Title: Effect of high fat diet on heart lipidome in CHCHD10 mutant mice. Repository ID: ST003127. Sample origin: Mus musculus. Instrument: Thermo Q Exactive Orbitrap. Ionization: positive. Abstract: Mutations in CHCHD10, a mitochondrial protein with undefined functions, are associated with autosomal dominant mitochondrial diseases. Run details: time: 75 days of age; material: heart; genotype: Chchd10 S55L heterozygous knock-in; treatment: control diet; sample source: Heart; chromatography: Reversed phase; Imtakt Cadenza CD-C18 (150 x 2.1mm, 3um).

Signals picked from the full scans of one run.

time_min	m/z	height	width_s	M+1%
21.05	828.588	7.7e5	9	60
21.05	618.522	7.4e5	8	-
21.05	728.597	5.6e5	21	47
21.05	735.573	5.6e5	8	-
21.05	931.688	4.4e5	13	-
21.05	932.693	4.3e5	8	-
21.05	832.582	3.7e5	18	-
21.05	777.562	3.3e5	13	-
21.05	903.541	2.7e5	8	-
21.07	709.516	2.2e6	11	49
21.07	683.500	1.7e6	12	46
21.07	650.571	1.6e6	11	48
21.07	624.555	1.6e6	19	56
21.07	758.602	1.5e6	16	43
21.07	632.597	8.5e5	19	37
21.07	894.692	8.0e5	12	54
21.07	756.633	7.3e5	13	38
21.07	782.649	6.8e5	15	61
21.09	612.591	1.5e6	16	43
21.09	655.526	7.2e5	12	48
21.09	654.579	5.6e5	9	41
21.09	745.622	3.9e5	13	-
21.09	812.554	3.6e5	11	-
21.09	1145.124	3.2e5	7	-
21.09	671.501	2.8e5	9	-
21.09	745.592	2.6e5	25	-
21.11	796.582	4.7e6	12	46
21.11	638.655	4.6e6	9	42
21.11	603.522	2.1e6	9	34
21.11	770.566	1.8e6	11	57
21.11	838.682	1.7e6	12	26
21.11	818.563	1.1e6	13	48
21.11	982.715	8.2e5	9	80
21.11	960.733	6.8e5	9	79
21.11	282.279	6.6e5	9	-
21.11	310.310	6.3e5	9	-
21.11	634.574	5.9e5	13	39
21.11	876.683	4.3e5	9	-
21.11	633.579	3.8e5	12	-
21.11	769.422	3.6e5	7	-
21.11	1121.995	2.8e5	29	-
21.13	1130.125	3.9e6	7	73
21.13	624.642	2.5e6	9	51
21.13	609.604	2.4e6	11	35
21.13	824.615	1.9e6	11	-
21.13	623.619	1.8e6	13	-
21.13	1152.107	1.6e6	7	86
21.13	610.626	1.5e6	9	49
21.13	720.671	5.5e5	9	43
21.13	826.571	3.5e5	24	-
21.13	1171.140	3.0e5	7	92
21.13	724.608	2.9e5	24	-
21.15	588.571	5.3e6	9	44
21.15	792.669	1.4e6	9	58
21.15	387.289	8.6e5	9	26
21.15	1158.784	6.4e5	12	85
21.15	1136.801	5.9e5	8	67
21.15	764.640	4.8e5	16	-
21.15	618.544	4.0e5	9	-
21.15	853.686	3.8e5	9	-
21.17	810.681	4.9e6	8	50
21.17	628.563	4.1e6	9	45
21.17	848.638	1.2e6	8	49
21.17	699.596	3.7e5	20	-
21.17	650.618	3.6e5	9	-
21.17	630.617	3.1e5	8	-
21.17	707.702	2.8e5	8	-
21.17	779.599	2.7e5	8	-
21.19	849.681	1.1e6	9	42
21.19	800.652	8.5e5	12	-
21.19	744.589	6.2e5	18	-
21.19	703.547	2.6e5	14	-
21.21	804.646	4.2e6	11	54
21.22	833.709	2.0e6	9	52
21.22	811.662	1.5e6	8	59
21.22	822.622	1.4e6	6	58
21.22	880.676	8.7e5	9	63
21.22	698.592	7.3e5	26	-
21.22	858.636	3.6e5	8	68
21.24	766.654	2.3e6	9	57
21.24	908.642	1.4e6	9	-
21.24	822.672	5.0e5	12	-
21.24	860.638	4.3e5	12	60
21.24	855.693	3.3e5	8	-
21.26	839.638	2.4e6	8	63
21.26	774.636	1.2e6	9	47
21.26	891.655	6.9e5	8	63
21.26	824.167	5.2e5	5	-
21.26	604.602	5.0e5	9	-
21.28	719.557	1.0e6	13	-
21.28	632.528	3.2e5	27	-
21.28	622.613	3.1e5	8	-
21.28	652.551	2.8e5	14	-
21.28	515.412	2.7e5	46	-
21.30	878.698	9.8e5	11	72
21.30	1160.001	8.2e5	7	77
21.30	909.646	6.9e5	12	-
21.30	704.617	6.7e5	8	50
21.30	754.654	5.6e5	14	-
21.30	676.586	4.8e5	6	-
21.30	1189.762	4.7e5	14	71
21.30	834.634	3.6e5	6	-
21.30	697.575	3.5e5	7	-
21.30	882.690	3.4e5	12	-
21.30	862.633	3.3e5	8	-
21.30	752.504	3.2e5	12	-
21.32	714.602	3.7e6	8	49
21.32	607.469	2.3e6	8	43
21.32	784.621	6.9e5	10	67
21.32	780.669	5.7e5	10	24
21.32	881.623	3.7e5	8	-
21.32	666.582	3.0e5	6	-
21.32	656.617	3.0e5	8	-
21.34	1186.017	3.4e6	8	77
21.34	627.534	2.3e6	8	38
21.34	361.273	1.9e6	7	20
21.34	655.565	1.2e6	10	50
21.34	569.514	9.4e5	10	47
21.34	654.602	8.1e5	13	48
21.34	671.560	7.5e5	7	38
21.34	832.619	7.4e5	7	42
21.34	670.535	6.8e5	8	-
21.34	287.236	5.7e5	11	-
21.34	720.560	5.5e5	12	-
21.34	1168.784	5.2e5	7	-
21.34	1184.806	4.6e5	7	-
21.34	1167.780	3.9e5	17	-
21.34	269.226	3.4e5	8	-
21.34	796.620	3.1e5	11	-
21.34	373.321	3.1e5	7	-
21.36	834.599	5.8e6	5	57
21.36	768.553	2.9e6	5	48
21.36	808.620	2.9e6	10	43
21.36	646.576	2.8e6	8	46
21.36	912.706	2.5e6	10	66
21.36	734.568	2.0e6	5	-
21.36	784.584	1.8e6	5	60
21.36	792.552	1.7e6	5	54
21.36	651.531	1.7e6	10	41
21.36	744.552	1.0e6	6	-
21.36	895.680	9.2e5	7	52
21.36	672.591	8.9e5	10	45
21.36	748.527	8.8e5	8	-
21.36	772.585	7.0e5	6	-
21.36	917.662	6.8e5	8	-
21.36	783.571	6.7e5	7	-
21.36	830.603	5.7e5	10	49
21.36	766.537	4.8e5	10	-
21.36	677.547	4.1e5	5	-
21.36	668.617	3.7e5	7	-
21.36	535.508	2.8e5	11	-
21.36	713.612	2.7e5	12	-
21.38	725.396	1.5e6	8	46
21.38	702.488	9.2e5	13	46
21.38	639.518	8.5e5	8	-
21.38	798.634	5.1e5	11	49
21.38	701.485	4.4e5	11	-
21.38	620.559	4.1e5	10	-
21.38	265.252	3.3e5	6	-
21.38	679.480	3.1e5	10	-
21.40	856.677	2.6e6	11	60
21.40	918.696	1.1e6	10	68
21.40	852.682	7.3e5	11	62
21.40	639.630	7.0e5	8	-
21.40	711.514	6.1e5	14	61
21.40	705.496	3.4e5	10	-
21.40	738.623	3.3e5	13	-
21.40	694.634	3.1e5	13	-
21.40	610.576	2.7e5	4	-
21.42	712.608	5.1e5	14	-
21.42	311.258	3.6e5	7	-
21.42	661.951	2.7e5	7	-
21.44	728.504	1.4e6	12	48
21.44	680.618	1.3e6	15	41
21.48	746.607	3.2e6	9	58
21.48	810.637	9.8e5	8	48
21.48	644.558	9.3e5	7	39
21.48	854.697	4.4e5	14	-
21.48	670.574	3.5e5	12	-
21.48	649.515	2.8e5	11	-
21.50	746.641	1.4e6	11	47
21.50	996.731	8.1e5	8	57
21.50	1193.795	7.5e5	21	65
21.50	365.304	6.0e5	12	-
21.50	829.652	3.0e5	9	-
21.50	740.617	2.7e5	11	-
21.52	632.537	2.8e6	9	46
21.52	681.685	2.5e6	9	47
21.52	638.616	2.0e6	13	43
21.52	684.569	1.8e6	11	49
21.52	733.717	1.4e6	9	42
21.52	974.749	1.0e6	9	65
21.52	367.320	9.8e5	8	33
21.52	648.563	6.9e5	9	-
21.52	834.635	6.1e5	9	-
21.52	264.268	5.1e5	7	-
21.52	772.656	4.2e5	13	-
21.52	701.542	3.7e5	8	-
21.52	552.571	3.4e5	8	-
21.52	1185.069	3.2e5	8	83
21.52	753.568	2.8e5	11	-
21.52	1084.859	2.8e5	7	103
21.54	337.273	4.0e6	9	28
21.54	695.701	3.1e6	8	46
21.54	1188.156	1.8e6	7	90
21.54	747.732	1.7e6	9	52
21.54	578.659	1.6e6	9	52
21.54	558.561	1.3e6	8	54
21.54	652.634	1.1e6	9	35
21.54	690.649	8.9e5	12	46
21.54	667.667	8.7e5	7	40
21.54	704.665	5.7e5	11	54
21.54	719.702	5.6e5	9	46
21.54	610.592	3.8e5	7	-
21.54	623.580	3.3e5	6	-
21.56	579.534	1.0e6	8	36
21.56	622.576	5.0e5	13	-
21.56	1057.742	4.1e5	7	58
21.56	920.708	4.1e5	16	51
21.56	596.562	3.8e5	9	-
21.56	828.685	3.7e5	13	-
21.58	758.604	4.3e6	12	41
21.58	579.581	1.1e6	13	26
21.58	1052.788	8.1e5	12	60
21.58	601.517	7.3e5	15	48
21.58	726.624	6.9e5	19	59
21.58	561.524	6.5e5	11	43
21.58	781.590	4.8e5	13	-
21.58	626.607	3.0e5	16	-
21.60	721.717	2.1e6	11	48
21.60	732.589	2.1e6	9	46
21.60	707.701	1.6e6	9	52
21.60	714.603	1.3e6	9	52
21.60	693.686	6.9e5	8	40
21.60	754.571	6.1e5	8	51
21.60	584.576	5.1e5	9	-
21.60	863.696	4.0e5	11	47
21.60	585.580	3.2e5	7	-
21.60	757.594	2.7e5	13	-
21.62	841.715	2.7e6	12	64
21.62	866.659	1.0e6	15	55
21.62	678.650	9.7e5	9	44
21.62	655.565	7.6e5	12	-
21.62	719.559	4.0e5	11	58
21.62	904.758	3.8e5	33	89
21.62	779.658	3.4e5	26	-
21.62	262.252	3.0e5	7	-
21.62	727.557	2.7e5	7	-
21.64	894.693	3.6e6	9	56
21.64	658.553	2.7e6	9	41
21.64	693.542	1.6e6	9	68
21.64	664.632	1.6e6	11	46
21.64	874.652	1.3e6	13	46
21.64	752.639	8.7e5	15	48
21.64	830.706	8.6e5	9	47
21.64	852.685	5.0e5	9	-
21.64	841.652	5.0e5	11	-
21.64	673.596	3.5e5	8	-
21.64	790.670	2.6e5	15	-
21.66	688.586	5.8e6	9	47
21.66	760.583	5.2e6	5	45
21.66	834.599	4.0e6	5	52
21.66	798.681	3.9e6	8	61
21.66	803.699	3.9e6	11	57
21.66	758.568	3.4e6	5	53
21.66	784.584	2.5e6	5	45
21.66	812.614	2.5e6	5	53
21.66	768.553	2.1e6	5	41
21.66	782.568	1.8e6	5	52
21.66	792.553	1.3e6	5	57
21.66	808.583	1.3e6	6	52
21.66	806.568	1.2e6	5	70
21.66	780.669	1.1e6	8	60
21.66	734.568	1.1e6	5	50
21.66	876.798	9.8e5	5	-
21.66	744.553	9.4e5	5	-
21.66	1026.773	7.0e5	8	72
21.66	766.537	5.4e5	6	-
21.66	748.526	5.0e5	5	-
21.66	774.636	4.9e5	12	56
21.66	816.657	4.9e5	8	-
21.66	776.556	4.4e5	7	-
21.66	790.536	3.6e5	9	-
21.66	785.623	3.5e5	18	75
21.66	795.572	3.3e5	16	-
21.66	723.723	3.1e5	9	-
21.66	916.678	2.9e5	7	-
21.68	651.532	8.1e5	15	55
21.68	1024.765	5.4e5	8	-
21.68	709.516	5.3e5	9	59
21.68	896.639	5.0e5	14	85
21.68	826.683	4.6e5	9	-
21.68	768.626	4.4e5	8	75
21.68	575.503	4.3e5	13	-
21.68	930.775	4.2e5	29	71
21.68	656.569	4.0e5	12	-
21.68	914.615	3.8e5	8	63
21.68	1024.615	2.9e5	9	62
21.70	853.654	4.2e6	8	56
21.70	922.658	2.2e6	13	55
21.70	760.620	1.8e6	11	47
21.70	838.182	1.1e6	8	-
21.70	905.669	8.0e5	11	77
21.70	743.704	5.7e5	9	37
21.70	899.651	2.9e5	11	-
21.70	938.632	2.8e5	9	-
21.70	438.378	2.7e5	71	-
21.72	895.638	3.8e5	14	-
21.72	706.634	3.4e5	13	67
21.72	734.601	3.4e5	16	-
21.72	598.558	3.3e5	8	40
21.72	880.171	3.3e5	7	134
21.74	685.516	2.6e6	9	40
21.74	647.559	2.4e6	9	42
21.74	363.289	5.0e5	8	-
21.74	782.602	4.8e5	14	78
21.74	760.657	4.2e5	8	38
21.76	740.641	1.5e6	10	45
21.76	892.675	7.8e5	11	61
21.76	467.373	3.0e5	10	-
21.78	670.576	1.7e6	8	48
21.78	646.577	1.2e6	13	-
21.78	676.586	1.2e6	8	55
21.78	385.273	8.6e5	10	26
21.78	681.542	5.7e5	8	48
21.78	745.595	3.7e5	10	-
21.80	652.587	3.0e6	14	46
21.80	766.655	2.3e6	12	57
21.80	626.571	2.2e6	10	45
21.80	631.527	1.4e6	8	58
21.80	828.646	7.8e5	10	56
21.80	389.305	6.6e5	16	32
21.80	675.532	6.1e5	8	48
21.80	771.610	5.8e5	10	60
21.80	591.534	5.6e5	10	44
21.80	673.516	4.1e5	11	48
21.80	647.502	3.5e5	8	-
21.80	353.305	2.9e5	10	-
21.80	1076.792	2.7e5	8	70
21.82	666.639	1.9e6	8	49
21.82	792.671	1.7e6	11	57
21.82	657.543	1.5e6	13	-
21.82	688.621	7.4e5	8	53
21.82	797.626	4.4e5	11	49
21.82	617.550	3.2e5	8	-
21.82	493.388	2.7e5	11	-
21.84	580.639	3.9e6	10	46
21.86	596.598	2.8e6	8	42
21.86	721.573	8.3e5	10	54
21.86	618.579	7.7e5	7	43
21.86	784.665	7.4e5	13	53
21.86	824.613	5.1e5	10	55
21.86	776.615	5.1e5	10	58
21.86	553.389	4.1e5	86	29
21.86	810.682	4.0e5	12	58
21.86	737.548	2.7e5	11	-
21.88	716.618	1.8e6	12	51
21.88	802.631	1.7e6	10	53
21.88	852.647	1.4e6	10	-
21.88	841.689	3.2e5	5	-
21.88	874.626	2.6e5	7	-
21.90	695.558	3.2e6	10	47
21.90	640.623	1.4e6	14	51
21.90	711.532	7.5e5	8	40
21.90	714.604	6.0e5	8	-
21.90	695.701	4.9e5	6	47
21.92	672.592	1.4e6	10	36
21.92	677.547	9.5e5	11	48
21.92	832.677	8.4e5	11	59
21.92	660.629	7.6e5	8	45
21.92	709.717	6.3e5	8	39
21.92	662.605	4.4e5	14	47
21.92	652.631	4.0e5	7	-
21.92	682.611	3.6e5	8	45
21.94	655.567	1.6e6	10	43
21.94	648.592	1.4e6	8	41
21.94	653.548	1.3e6	10	26
21.94	782.683	3.1e5	26	62
21.94	797.454	2.7e5	8	49
21.96	858.693	1.4e6	11	62
21.96	628.552	4.6e5	26	-
21.96	808.648	3.9e5	8	-
21.96	674.574	2.8e5	19	-
21.96	902.744	2.7e5	17	-
21.98	818.718	2.4e6	10	28
21.98	678.650	7.1e5	8	32
21.98	654.567	6.2e5	11	-
21.98	736.734	4.4e5	8	-
21.98	632.633	3.5e5	7	48
21.98	598.591	2.9e5	6	-
22.00	794.686	1.8e6	10	62
22.00	666.685	1.4e6	11	48
22.00	851.696	1.0e6	10	53
22.00	850.656	7.1e5	7	53
22.00	856.714	3.1e5	13	61
22.02	652.673	8.5e5	7	45
22.02	651.650	6.2e5	8	-
22.02	637.635	5.1e5	5	-
22.02	1059.758	5.1e5	14	74
22.02	741.572	2.7e5	7	-
